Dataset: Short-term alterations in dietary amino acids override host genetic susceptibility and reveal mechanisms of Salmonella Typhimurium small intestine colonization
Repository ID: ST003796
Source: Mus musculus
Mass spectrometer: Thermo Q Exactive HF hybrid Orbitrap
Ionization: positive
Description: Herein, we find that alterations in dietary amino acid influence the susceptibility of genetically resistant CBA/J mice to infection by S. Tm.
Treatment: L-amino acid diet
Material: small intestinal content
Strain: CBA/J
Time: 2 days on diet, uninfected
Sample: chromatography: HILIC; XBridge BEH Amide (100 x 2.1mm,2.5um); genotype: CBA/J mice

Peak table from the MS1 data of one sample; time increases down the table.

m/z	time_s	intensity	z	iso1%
522.3367	139	1.6e6	1	30
496.3197	139	1.1e6	-	-
482.3604	139	1.0e6	1	31
593.3337	139	9.2e5	1	40
556.2573	139	2.7e6	1	32
591.3175	139	1.6e6	1	39
502.2996	139	1.3e6	-	-
468.1799	139	9.1e5	-	-
502.3101	140	1.2e6	-	-
480.3084	141	3.2e6	1	26
484.3302	141	1.1e6	-	-
74.0964	141	2.8e6	-	-
519.3264	141	2.3e6	1	21
205.0642	142	3.5e6	-	-
581.3546	142	6.3e5	-	-
238.1073	142	7.9e5	-	-
468.3084	143	1.9e6	-	-
995.5688	143	9.4e5	-	-
580.3513	144	2.1e6	-	-
981.6204	144	1.1e6	-	-
638.3467	144	5.7e5	1	39
497.2761	144	3.1e6	-	-
533.3055	144	1.6e6	-	-
121.0396	144	6.0e5	-	-
496.3753	145	1.2e6	-	-
996.5718	145	6.4e5	-	-
999.6003	145	2.4e6	1	63
982.6237	146	6.0e5	-	-
621.2652	146	8.6e5	1	35
151.0754	146	8.0e5	-	-
205.0642	146	3.5e6	-	-
483.2969	147	3.5e6	1	14
246.1601	147	8.3e5	-	-
480.2779	148	7.9e5	-	-
556.3302	148	6.2e5	-	-
205.0642	148	3.5e6	1	10
1013.5795	148	8.7e5	1	58
478.2927	148	8.5e5	-	-
151.0754	148	1.2e6	-	-
533.3160	149	1.7e6	-	-
